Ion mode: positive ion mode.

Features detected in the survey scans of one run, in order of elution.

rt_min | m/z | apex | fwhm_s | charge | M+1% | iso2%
10.24 | 111.522 | 2.2e1 | 15 | - | - | -
10.25 | 368.151 | 4.8e1 | 7 | - | - | -
10.25 | 135.120 | 4.5e1 | 8 | - | - | -
10.26 | 700.371 | 5.8e1 | 9 | - | - | -
10.26 | 297.247 | 2.3e1 | 7 | - | - | -
10.27 | 660.378 | 6.3e1 | 13 | 1 | 21 | -
10.27 | 361.321 | 2.1e1 | 4 | - | - | -
10.27 | 701.358 | 4.5e1 | 3 | - | - | -
10.27 | 515.327 | 3.9e1 | 4 | - | - | -
10.27 | 158.008 | 2.9e1 | 8 | - | - | -
10.28 | 261.229 | 7.0e1 | 4 | - | - | -
10.28 | 1032.525 | 1.9e1 | 4 | - | - | -
10.29 | 184.990 | 1.7e1 | 8 | - | - | -
10.30 | 369.154 | 1.8e1 | 4 | - | - | -
10.32 | 113.966 | 5.8e1 | 6 | - | - | -
10.32 | 115.967 | 2.3e1 | 4 | - | - | -
10.32 | 702.360 | 1.8e1 | 6 | - | - | -
10.32 | 186.959 | 3.4e1 | 3 | - | - | -
10.32 | 516.331 | 2.2e1 | 6 | - | - | -
10.33 | 1032.541 | 2.6e1 | 7 | - | - | -
10.34 | 261.225 | 7.0e1 | 7 | - | - | -
10.34 | 368.148 | 5.2e1 | 6 | 2 | 33 | -
10.34 | 474.259 | 2.0e1 | 9 | - | - | -
10.35 | 404.346 | 5.3e1 | 10 | - | - | -
10.35 | 390.329 | 4.6e1 | 10 | - | - | -
10.35 | 111.986 | 1.9e1 | 9 | - | - | -
10.36 | 366.149 | 4.9e1 | 9 | - | - | -
10.36 | 515.333 | 4.2e1 | 8 | - | - | -
10.36 | 367.650 | 3.9e1 | 12 | - | - | -
10.36 | 381.262 | 3.2e1 | 3 | - | - | -
10.36 | 376.312 | 1.7e1 | 7 | - | - | -
10.37 | 704.837 | 2.9e1 | 10 | - | - | -
10.37 | 733.299 | 2.4e1 | 3 | - | - | -
10.37 | 368.654 | 2.0e1 | 12 | - | - | -
10.38 | 705.337 | 5.1e1 | 10 | 2 | 81 | -
10.38 | 141.965 | 3.4e1 | 4 | - | - | -
10.38 | 569.241 | 2.7e1 | 5 | - | - | -
10.39 | 701.351 | 5.6e1 | 7 | - | - | -
10.40 | 515.325 | 4.1e1 | 6 | - | - | -
10.40 | 516.324 | 2.5e1 | 9 | - | - | -
10.40 | 615.317 | 1.7e1 | 4 | - | - | -
10.41 | 571.253 | 2.4e1 | 4 | - | - | -
10.41 | 569.253 | 2.4e1 | 4 | - | - | -
10.41 | 661.369 | 2.1e1 | 8 | - | - | -
10.41 | 355.288 | 1.8e1 | 6 | - | - | -
10.42 | 261.223 | 6.0e1 | 3 | - | - | -
10.43 | 113.965 | 4.1e1 | 6 | - | - | -
10.43 | 412.210 | 2.3e1 | 6 | - | - | -
10.44 | 115.969 | 2.1e1 | 12 | - | - | -
10.45 | 521.289 | 4.3e1 | 7 | - | - | -
10.52 | 701.348 | 4.8e1 | 5 | 1 | 38 | -
10.53 | 659.368 | 3.4e1 | 4 | 1 | 53 | -
10.53 | 130.969 | 3.1e1 | 6 | - | - | -
10.53 | 733.302 | 3.0e1 | 5 | - | - | -
10.53 | 704.842 | 1.9e1 | 5 | - | - | -
10.54 | 293.216 | 3.3e1 | 4 | - | - | -
10.54 | 368.146 | 3.0e1 | 6 | 2 | 47 | -
10.54 | 728.306 | 1.8e1 | 4 | - | - | -
10.54 | 715.340 | 1.6e1 | 3 | - | - | -
10.54 | 366.149 | 2.7e1 | 6 | - | - | -
10.57 | 186.963 | 3.7e1 | 9 | - | - | -
10.57 | 468.315 | 3.2e1 | 13 | - | - | -
10.58 | 240.106 | 1.7e1 | 4 | - | - | -
10.59 | 154.990 | 1.7e1 | 7 | - | - | -
10.60 | 704.327 | 2.7e1 | 9 | - | - | -
10.61 | 184.986 | 2.0e1 | 15 | - | - | -
10.62 | 367.154 | 6.4e1 | 4 | - | - | -
10.62 | 498.314 | 1.9e1 | 4 | - | - | -
10.63 | 515.329 | 4.3e1 | 12 | - | - | -
10.63 | 659.366 | 3.6e1 | 4 | - | - | -
10.63 | 366.153 | 2.5e1 | 4 | - | - | -
10.63 | 355.272 | 2.3e1 | 4 | - | - | -
10.63 | 275.204 | 2.2e1 | 5 | - | - | -
10.64 | 595.294 | 5.0e1 | 11 | - | - | -
10.64 | 1152.652 | 2.2e1 | 7 | - | - | -
10.64 | 715.331 | 2.0e1 | 6 | - | - | -
10.64 | 722.434 | 1.7e1 | 6 | - | - | -
10.65 | 732.301 | 3.9e1 | 11 | 1 | 67 | -
10.65 | 659.378 | 3.8e1 | 9 | 1 | 50 | -
10.65 | 677.376 | 3.3e1 | 11 | - | - | -
10.65 | 705.335 | 4.6e1 | 6 | 2 | 66 | -
10.65 | 704.842 | 2.7e1 | 4 | - | - | -
10.66 | 367.148 | 5.6e1 | 5 | 2 | 44 | -
10.66 | 492.276 | 4.8e1 | 12 | 1 | 32 | -
10.66 | 243.217 | 2.6e1 | 11 | - | - | -
10.66 | 569.253 | 2.3e1 | 4 | - | - | -
10.66 | 412.210 | 1.8e1 | 6 | - | - | -
10.67 | 497.316 | 4.4e1 | 5 | - | - | -
10.67 | 293.213 | 3.7e1 | 4 | - | - | -
10.67 | 452.250 | 2.8e1 | 4 | - | - | -
10.68 | 368.151 | 3.8e1 | 4 | - | - | -
10.69 | 708.416 | 2.0e1 | 3 | - | - | -
10.69 | 275.200 | 1.9e1 | 3 | - | - | -
10.70 | 520.336 | 6.3e1 | 3 | - | - | -
10.70 | 617.257 | 2.7e1 | 8 | - | - | -
10.70 | 115.966 | 2.3e1 | 15 | - | - | -
10.71 | 596.298 | 1.7e1 | 4 | - | - | -
10.71 | 154.990 | 1.9e1 | 5 | - | - | -
10.74 | 458.272 | 2.3e1 | 7 | - | - | -
10.76 | 111.985 | 2.1e1 | 8 | - | - | -
10.77 | 186.964 | 4.2e1 | 9 | - | - | -
10.77 | 452.245 | 2.6e1 | 5 | - | - | -
10.79 | 494.322 | 1.9e1 | 7 | - | - | -
10.83 | 143.963 | 2.2e1 | 7 | - | - | -
10.84 | 113.967 | 4.8e1 | 67 | - | - | -
10.86 | 113.016 | 1.9e1 | 23 | 1 | 16 | -
10.87 | 115.968 | 2.5e1 | 9 | - | - | -
10.89 | 128.956 | 3.8e1 | 4 | - | - | -
10.91 | 141.962 | 3.4e1 | 6 | - | - | -
10.91 | 351.150 | 2.1e1 | 4 | - | - | -
10.92 | 348.138 | 1.8e1 | 4 | - | - | -
10.93 | 577.289 | 4.4e1 | 3 | 1 | 31 | -
10.93 | 139.994 | 2.7e1 | 9 | - | - | -
10.95 | 184.991 | 2.4e1 | 6 | - | - | -
10.96 | 578.297 | 2.3e1 | 6 | - | - | -
10.98 | 494.326 | 2.3e1 | 8 | - | - | -
10.98 | 141.966 | 4.8e1 | 10 | - | - | -
10.99 | 128.955 | 2.6e1 | 16 | - | - | -
11.00 | 186.963 | 4.3e1 | 13 | - | - | -
11.00 | 351.151 | 1.9e1 | 4 | - | - | -
11.01 | 595.298 | 1.7e1 | 3 | - | - | -
11.03 | 333.145 | 1.9e1 | 4 | - | - | -
11.03 | 331.139 | 1.7e1 | 3 | - | - | -
11.04 | 577.281 | 5.1e1 | 8 | - | - | -
11.08 | 158.965 | 6.7e1 | 12 | - | - | -
11.09 | 115.969 | 2.6e1 | 7 | - | - | -
11.09 | 300.984 | 1.9e1 | 4 | - | - | -
11.11 | 559.184 | 4.3e1 | 4 | - | - | -
11.14 | 559.174 | 4.7e1 | 4 | - | - | -
11.14 | 111.522 | 2.6e1 | 43 | - | - | -
11.14 | 467.126 | 2.3e1 | 4 | - | - | -
11.15 | 277.224 | 5.7e1 | 4 | - | - | -
11.15 | 494.335 | 2.8e1 | 4 | - | - | -
11.15 | 158.968 | 6.6e1 | 6 | - | - | -
11.16 | 982.552 | 6.0e1 | 8 | 1 | 69 | -
11.16 | 481.306 | 2.0e1 | 7 | - | - | -
11.17 | 130.971 | 2.8e1 | 12 | - | - | -
11.18 | 527.242 | 6.5e1 | 12 | - | - | -
11.18 | 1011.535 | 1.9e1 | 3 | - | - | -
11.19 | 561.179 | 4.2e1 | 12 | - | - | -
11.19 | 559.190 | 4.1e1 | 2 | - | - | -
11.19 | 563.175 | 2.3e1 | 6 | - | - | -
11.20 | 1009.516 | 6.0e1 | 7 | 1 | 59 | -
11.20 | 558.174 | 5.4e1 | 13 | - | - | -
11.20 | 1024.617 | 4.1e1 | 4 | - | - | -
11.20 | 335.260 | 3.9e1 | 11 | - | - | -
11.20 | 337.169 | 1.8e1 | 10 | - | - | -
11.20 | 413.219 | 1.8e1 | 12 | - | - | -
11.20 | 1063.436 | 1.8e1 | 6 | - | - | -
11.20 | 1024.600 | 3.8e1 | 5 | - | - | -
11.20 | 469.128 | 2.7e1 | 4 | - | - | -
11.20 | 287.638 | 2.4e1 | 3 | - | - | -
11.20 | 502.336 | 2.1e1 | 6 | - | - | -
11.21 | 392.181 | 1.8e1 | 5 | - | - | -
11.24 | 469.235 | 4.5e1 | 2 | - | - | -
11.25 | 633.208 | 6.6e1 | 10 | - | - | -
11.26 | 158.967 | 5.4e1 | 2 | - | - | -
11.26 | 500.285 | 1.8e1 | 3 | - | - | -
11.27 | 998.651 | 1.7e1 | 10 | - | - | -
11.28 | 186.963 | 3.7e1 | 10 | - | - | -
11.28 | 128.953 | 2.2e1 | 13 | - | - | -
11.28 | 410.205 | 2.1e1 | 5 | - | - | -
11.28 | 955.594 | 1.8e1 | 6 | - | - | -
11.28 | 603.255 | 1.7e1 | 5 | - | - | -
11.29 | 141.962 | 3.8e1 | 9 | - | - | -
11.29 | 992.607 | 2.9e1 | 4 | - | - | -
11.29 | 288.634 | 2.8e1 | 8 | - | - | -
11.29 | 539.308 | 1.7e1 | 3 | - | - | -
11.30 | 338.281 | 5.1e1 | 7 | - | - | -
11.30 | 568.234 | 2.0e1 | 5 | - | - | -
11.30 | 143.966 | 1.9e1 | 3 | - | - | -
11.31 | 287.634 | 3.0e1 | 9 | - | - | -
11.31 | 263.243 | 2.0e1 | 2 | - | - | -
11.31 | 535.221 | 1.9e1 | 11 | - | - | -
11.31 | 412.216 | 5.3e1 | 13 | - | - | -
11.31 | 1057.611 | 1.8e1 | 4 | - | - | -
11.32 | 619.262 | 3.5e1 | 8 | - | - | -
11.33 | 581.291 | 4.2e1 | 11 | - | - | -
11.33 | 546.790 | 2.6e1 | 9 | 1 | 48 | 65
11.33 | 543.300 | 2.3e1 | 4 | - | - | -
11.34 | 354.277 | 6.5e1 | 7 | 1 | 35 | -
11.34 | 546.361 | 5.9e1 | 7 | - | - | -
11.34 | 288.629 | 3.0e1 | 3 | - | - | -
11.34 | 545.794 | 1.8e1 | 4 | - | - | -
11.35 | 561.277 | 7.3e1 | 11 | - | - | -
11.35 | 542.327 | 4.5e1 | 13 | - | - | -
11.35 | 240.103 | 2.9e1 | 4 | - | - | -
11.35 | 696.413 | 1.7e1 | 6 | - | - | -
11.36 | 636.207 | 3.6e1 | 11 | - | - | -
11.36 | 115.969 | 2.0e1 | 5 | - | - | -
11.36 | 632.201 | 4.8e1 | 12 | - | - | -
11.36 | 637.208 | 4.6e1 | 9 | - | - | -
11.36 | 634.201 | 3.4e1 | 6 | - | - | -
11.37 | 562.283 | 2.6e1 | 8 | - | - | -
11.37 | 243.217 | 2.1e1 | 7 | - | - | -
11.38 | 115.967 | 1.9e1 | 4 | - | - | -
11.39 | 128.956 | 2.1e1 | 7 | - | - | -
11.40 | 261.228 | 6.2e1 | 7 | - | - | -
11.40 | 511.269 | 2.4e1 | 5 | - | - | -
11.41 | 261.224 | 5.5e1 | 5 | - | - | -
